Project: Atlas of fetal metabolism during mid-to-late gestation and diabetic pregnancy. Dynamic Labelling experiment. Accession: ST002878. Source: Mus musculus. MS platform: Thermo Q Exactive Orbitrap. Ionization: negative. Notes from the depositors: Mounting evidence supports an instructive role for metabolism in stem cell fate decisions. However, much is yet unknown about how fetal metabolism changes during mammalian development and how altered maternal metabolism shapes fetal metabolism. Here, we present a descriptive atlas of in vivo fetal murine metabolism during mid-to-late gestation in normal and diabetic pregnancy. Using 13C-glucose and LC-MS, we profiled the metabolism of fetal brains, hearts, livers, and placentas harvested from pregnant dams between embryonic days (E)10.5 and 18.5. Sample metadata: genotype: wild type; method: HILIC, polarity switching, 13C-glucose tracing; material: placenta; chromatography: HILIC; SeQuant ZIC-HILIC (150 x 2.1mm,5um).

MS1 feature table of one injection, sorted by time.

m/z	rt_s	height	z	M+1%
326.926	605	4.7e4	-	-
370.978	605	4.5e4	-	-
174.953	605	2.6e4	-	-
292.891	605	1.8e4	-	-
347.986	605	1.7e4	-	-
201.076	605	1.6e4	-	-
156.943	605	1.6e4	-	-
396.864	605	1.4e4	-	-
312.903	605	1.3e4	-	-
150.969	605	1.3e4	-	-
154.946	609	3.0e5	-	-
232.924	609	7.7e4	-	-
298.023	609	7.1e4	-	-
288.083	609	5.8e4	-	-
200.985	609	4.7e4	-	-
220.935	609	4.5e4	-	-
228.931	609	4.5e4	-	-
307.150	609	4.2e4	-	-
162.959	609	3.5e4	-	-
188.938	609	3.5e4	-	-
307.994	609	3.1e4	-	-
360.868	609	2.6e4	-	-
103.002	609	2.2e4	-	-
138.940	609	1.8e4	-	-
113.034	609	1.7e4	-	-
174.040	609	1.7e4	-	-
189.076	609	1.6e4	-	-
184.060	609	1.6e4	-	-
408.890	609	1.6e4	-	-
272.883	612	2.0e5	-	-
390.980	612	1.9e5	-	-
195.905	612	1.5e5	-	-
312.007	612	9.6e4	-	-
281.004	612	8.6e4	-	-
229.046	612	6.6e4	-	-
117.927	612	6.4e4	-	-
206.046	612	6.4e4	-	-
226.038	612	5.0e4	-	-
330.022	612	4.3e4	-	-
192.910	612	4.3e4	-	-
389.984	612	4.2e4	-	-
273.883	612	4.0e4	-	-
196.902	612	3.7e4	-	-
929.298	612	3.2e4	-	-
320.895	612	3.0e4	-	-
485.197	612	2.9e4	-	-
134.972	612	2.8e4	-	-
244.905	612	1.5e4	-	-
290.029	612	1.2e4	-	-
338.066	616	6.8e4	-	-
194.939	616	3.6e4	-	-
139.039	616	2.8e4	-	-
358.878	616	2.1e4	-	-
156.954	616	1.6e4	-	-
166.061	616	1.4e4	-	-
219.939	616	1.3e4	-	-
377.141	616	1.2e4	-	-
366.926	619	3.0e5	1	18
270.939	619	2.7e5	-	-
198.953	619	2.1e5	-	-
138.986	619	1.9e5	-	-
209.975	619	1.5e5	-	-
289.948	619	1.5e5	-	-
236.023	619	1.4e5	-	-
205.034	619	1.1e5	-	-
348.916	619	1.0e5	-	-
192.961	619	9.1e4	-	-
290.946	619	8.5e4	-	-
665.067	619	8.0e4	-	-
365.929	619	7.6e4	-	-
228.920	619	6.5e4	-	-
269.942	619	6.4e4	-	-
197.957	619	5.4e4	-	-
114.983	619	4.2e4	-	-
137.990	619	3.9e4	-	-
171.909	619	3.3e4	-	-
332.030	619	2.9e4	-	-
199.953	619	2.1e4	-	-
216.980	619	2.1e4	-	-
125.899	619	2.0e4	-	-
275.935	619	1.2e4	-	-
610.055	622	7.9e4	-	-
989.318	622	5.1e4	1	46
204.998	622	2.5e4	-	-
138.969	626	2.1e5	-	-
353.004	626	2.1e5	-	-
158.933	626	1.0e5	-	-
351.056	626	9.1e4	-	-
216.918	626	7.4e4	-	-
258.991	626	7.4e4	-	-
134.893	626	6.1e4	-	-
293.533	626	5.6e4	-	-
196.894	626	4.7e4	-	-
286.003	626	4.3e4	-	-
143.914	626	3.9e4	-	-
224.905	626	3.7e4	-	-
238.900	626	3.6e4	-	-
236.911	626	3.0e4	-	-
107.035	626	2.0e4	-	-
103.919	626	2.0e4	-	-
244.952	629	3.1e5	-	-
226.941	629	2.6e5	-	-
322.929	629	1.9e5	-	-
169.984	629	1.9e5	-	-
156.935	629	1.7e5	-	-
148.963	629	1.5e5	-	-
308.047	629	1.5e5	-	-
330.891	629	1.2e5	-	-
218.943	629	1.2e5	-	-
356.386	629	1.2e5	-	-
98.963	629	1.2e5	-	-
97.958	629	1.1e5	-	-
348.902	629	9.2e4	-	-
282.952	629	9.0e4	-	-
270.925	629	8.5e4	-	-
254.903	629	8.2e4	-	-
176.933	629	7.5e4	-	-
463.965	629	5.8e4	-	-
134.915	629	5.2e4	-	-
546.074	629	4.0e4	-	-
125.899	629	2.5e4	-	-
356.989	629	2.0e4	-	-
176.941	629	1.5e4	-	-
667.063	632	2.6e5	1	47
306.066	632	2.3e5	-	-
272.088	632	1.7e5	-	-
753.076	632	1.6e5	1	26
253.914	632	1.3e5	-	-
254.911	632	1.3e5	-	-
304.060	632	1.0e5	-	-
822.231	632	1.0e5	-	-
338.048	632	8.0e4	-	-
775.059	632	4.1e4	-	-
96.955	632	4.0e4	-	-
105.935	632	3.4e4	-	-
205.159	632	2.0e4	-	-
83.024	632	1.9e4	-	-
116.982	632	1.5e4	-	-
208.097	632	1.5e4	-	-
169.122	632	1.4e4	-	-
402.994	635	1.9e5	-	-
649.099	635	1.4e5	1	24
677.089	635	9.1e4	1	28
297.082	635	6.8e4	-	-
671.081	635	4.9e4	-	-
476.070	635	4.6e4	-	-
793.095	635	3.6e4	-	-
693.064	635	3.2e4	-	-
366.936	635	3.1e4	-	-
291.083	635	3.0e4	-	-
815.078	635	2.9e4	-	-
132.867	635	2.6e4	-	-
844.212	635	2.5e4	-	-
172.992	635	2.3e4	-	-
127.039	635	1.6e4	-	-
84.008	635	1.4e4	-	-
109.028	635	1.4e4	-	-
111.044	635	1.3e4	-	-
247.056	639	3.0e5	-	-
229.046	639	2.5e5	-	-
234.913	639	2.0e5	-	-
275.017	639	1.3e5	-	-
252.924	639	1.3e5	-	-
526.924	639	1.1e5	-	-
312.891	639	9.1e4	-	-
132.029	639	5.7e4	-	-
128.070	639	5.0e4	-	-
542.927	639	5.0e4	-	-
187.144	639	4.5e4	-	-
113.034	639	4.2e4	-	-
352.020	639	2.1e4	-	-
343.065	639	2.1e4	-	-
171.076	639	1.8e4	-	-
278.920	639	1.7e4	-	-
395.087	642	1.9e5	-	-
463.998	642	9.6e4	-	-
166.017	642	6.0e4	-	-
198.917	642	1.5e4	-	-
357.997	646	1.8e5	-	-
773.196	646	4.2e4	-	-
485.980	646	3.4e4	-	-
216.928	646	2.5e4	-	-
187.096	646	2.1e4	-	-
111.011	646	1.8e4	-	-
103.039	646	1.6e4	-	-
206.967	646	1.3e4	-	-
293.997	649	2.5e5	-	-
213.001	649	2.3e5	-	-
234.983	649	1.9e5	-	-
147.029	649	1.8e5	1	8
371.973	649	1.3e5	-	-
130.997	649	1.1e5	-	-
290.967	649	7.8e4	-	-
154.997	649	7.5e4	-	-
662.121	649	6.5e4	-	-
310.978	649	6.1e4	-	-
217.015	649	5.9e4	-	-
450.947	649	5.5e4	1	26
424.088	649	5.1e4	-	-
319.566	649	4.6e4	-	-
228.975	649	3.5e4	-	-
250.986	649	3.3e4	-	-
230.986	649	2.8e4	-	-
189.124	649	2.7e4	-	-
239.059	649	1.4e4	-	-
177.091	649	1.4e4	-	-
71.012	649	1.2e4	-	-
286.013	652	4.6e4	-	-
293.044	652	3.8e4	-	-
191.046	652	2.7e4	-	-
190.989	652	2.4e4	-	-
218.910	652	1.6e4	-	-
240.889	652	1.5e4	-	-
114.935	652	1.5e4	-	-
122.032	652	1.2e4	-	-
200.950	652	1.0e4	-	-
221.117	652	1.0e4	-	-
131.081	655	1.2e5	-	-
503.958	655	1.2e5	-	-
189.040	655	2.2e4	-	-
269.212	655	1.7e4	-	-
408.890	655	1.7e4	-	-
167.943	655	1.5e4	-	-
175.024	659	2.6e5	-	-
301.531	659	1.4e5	-	-
610.088	659	1.4e5	-	-
157.013	659	1.4e5	-	-
648.032	659	1.3e5	-	-
607.078	659	1.3e5	-	-
366.025	659	9.9e4	-	-
525.940	659	3.9e4	-	-
402.010	659	3.4e4	-	-
599.096	659	2.7e4	-	-
166.060	659	1.8e4	-	-
313.890	659	1.7e4	-	-
173.081	659	1.3e4	-	-
261.067	659	1.2e4	-	-
174.946	662	3.0e5	-	-
78.958	662	1.8e5	-	-
205.034	662	1.5e5	-	-
252.924	662	1.4e5	-	-
264.951	662	1.1e5	-	-
358.054	662	6.7e4	-	-
294.880	662	3.3e4	-	-
235.912	662	2.5e4	-	-
414.874	662	1.7e4	-	-
161.092	662	1.6e4	-	-
440.871	662	1.6e4	-	-
226.941	662	1.5e4	-	-
175.945	662	1.4e4	-	-
80.010	662	1.3e4	-	-
98.955	662	1.3e4	-	-
214.938	662	1.3e4	-	-
234.913	665	2.4e5	-	-
360.970	665	2.1e5	1	10
336.898	665	1.4e5	-	-
345.008	665	9.7e4	-	-
341.998	665	9.6e4	-	-
312.890	665	9.2e4	-	-
308.057	665	8.8e4	-	-
398.954	665	4.6e4	-	-
396.864	665	4.2e4	-	-
238.910	665	3.7e4	-	-
330.901	665	3.3e4	-	-
260.892	665	2.9e4	-	-
363.980	665	2.8e4	-	-
286.933	665	2.8e4	-	-
438.947	665	2.8e4	-	-
376.944	665	2.5e4	-	-
366.990	665	2.4e4	-	-
220.899	665	1.9e4	-	-
480.929	665	1.7e4	-	-
438.845	665	1.7e4	-	-
187.024	665	1.7e4	-	-
145.061	665	1.4e4	-	-
502.927	665	1.3e4	-	-
209.029	665	1.3e4	-	-
200.899	665	1.1e4	-	-
325.184	668	1.9e4	-	-
474.841	668	1.8e4	-	-
217.988	668	1.8e4	-	-
305.215	668	1.5e4	-	-
357.883	668	1.3e4	-	-
321.895	668	1.2e4	-	-
308.915	668	1.1e4	-	-
166.060	672	1.9e4	-	-
97.028	672	1.1e4	-	-
286.067	675	2.9e5	-	-
159.113	675	2.2e5	-	-
154.997	675	8.3e4	-	-
358.879	675	4.7e4	-	-
333.078	675	2.9e4	-	-
116.982	675	2.7e4	-	-
892.120	675	2.5e4	-	-
445.556	675	2.3e4	-	-
279.072	675	1.7e4	-	-
184.060	675	1.6e4	-	-
113.034	675	1.1e4	-	-
302.927	675	1.0e4	-	-
276.931	678	8.0e4	-	-
196.928	678	4.1e4	-	-
368.998	678	2.8e4	-	-
305.045	678	2.8e4	-	-
295.966	678	2.2e4	-	-
390.980	678	1.8e4	-	-
132.055	678	1.5e4	-	-
300.902	678	1.3e4	-	-
304.060	682	2.4e5	-	-
740.186	682	2.3e5	1	35
762.168	682	8.0e4	-	-
153.066	682	5.7e4	-	-
158.943	682	3.0e4	-	-
184.937	682	2.0e4	-	-
260.917	682	2.0e4	-	-
470.008	682	1.9e4	-	-
199.953	682	1.7e4	-	-
312.903	682	1.6e4	-	-
380.905	682	1.5e4	-	-
338.895	682	1.4e4	-	-
396.024	682	1.2e4	-	-
236.987	682	1.2e4	-	-
258.920	685	1.9e5	-	-
615.090	685	4.1e4	-	-
259.920	685	3.5e4	-	-
307.994	685	2.8e4	-	-
411.089	685	2.7e4	-	-
467.140	685	2.3e4	-	-
420.854	685	1.8e4	-	-
281.902	685	1.6e4	-	-
198.935	685	1.6e4	-	-
99.007	685	1.6e4	-	-
359.879	685	1.1e4	-	-
251.947	685	9.8e3	-	-
240.870	689	7.4e4	-	-
343.062	689	4.7e4	-	-
238.869	689	4.5e4	-	-
237.870	689	4.3e4	-	-
234.871	689	3.8e4	-	-
242.872	689	2.7e4	-	-
239.871	689	2.6e4	-	-
279.906	689	2.4e4	-	-
310.877	689	2.1e4	-	-
275.935	689	2.0e4	-	-
258.903	689	2.0e4	-	-
318.847	689	1.9e4	-	-
178.902	689	1.4e4	-	-
334.895	689	1.3e4	-	-
264.908	689	1.3e4	-	-
156.102	689	1.3e4	-	-
347.987	689	1.3e4	-	-
185.044	689	1.2e4	-	-
393.956	689	1.2e4	-	-
491.990	689	1.2e4	-	-
297.152	689	1.1e4	-	-
139.006	692	2.8e5	-	-
386.033	692	1.8e5	-	-
377.982	692	2.1e4	-	-
398.872	692	1.7e4	-	-
436.827	692	1.6e4	-	-
199.097	692	1.3e4	-	-
270.888	692	1.3e4	-	-
327.984	692	1.3e4	-	-
351.859	692	1.3e4	-	-
194.914	692	1.2e4	-	-
120.995	692	1.0e4	-	-
458.838	692	1.0e4	-	-
543.964	695	1.8e5	-	-
565.946	695	8.9e4	-	-
604.068	695	5.1e4	-	-
484.878	695	3.3e4	-	-
136.990	695	3.2e4	-	-
196.894	695	1.7e4	-	-
172.928	695	1.3e4	-	-
417.975	695	9.8e3	-	-
85.028	699	2.0e5	-	-
146.045	699	1.0e5	-	-
204.033	699	1.0e5	-	-
248.023	699	7.1e4	-	-
174.040	699	4.9e4	-	-
335.901	699	4.0e4	-	-
126.055	699	3.4e4	-	-
337.898	699	3.2e4	-	-
236.921	699	2.1e4	-	-
294.903	699	2.0e4	-	-
273.891	699	2.0e4	-	-
370.868	699	1.7e4	-	-
321.011	699	1.7e4	-	-
408.901	699	1.7e4	-	-
360.887	699	1.6e4	-	-
209.933	699	1.6e4	-	-
255.880	699	1.6e4	-	-
237.931	699	1.2e4	-	-
436.856	699	1.2e4	-	-
141.002	699	1.2e4	-	-
395.868	699	1.1e4	-	-
100.039	699	1.1e4	-	-
243.087	699	1.1e4	-	-
387.997	699	9.5e3	-	-
601.007	702	8.6e4	-	-
229.071	702	1.4e4	-	-
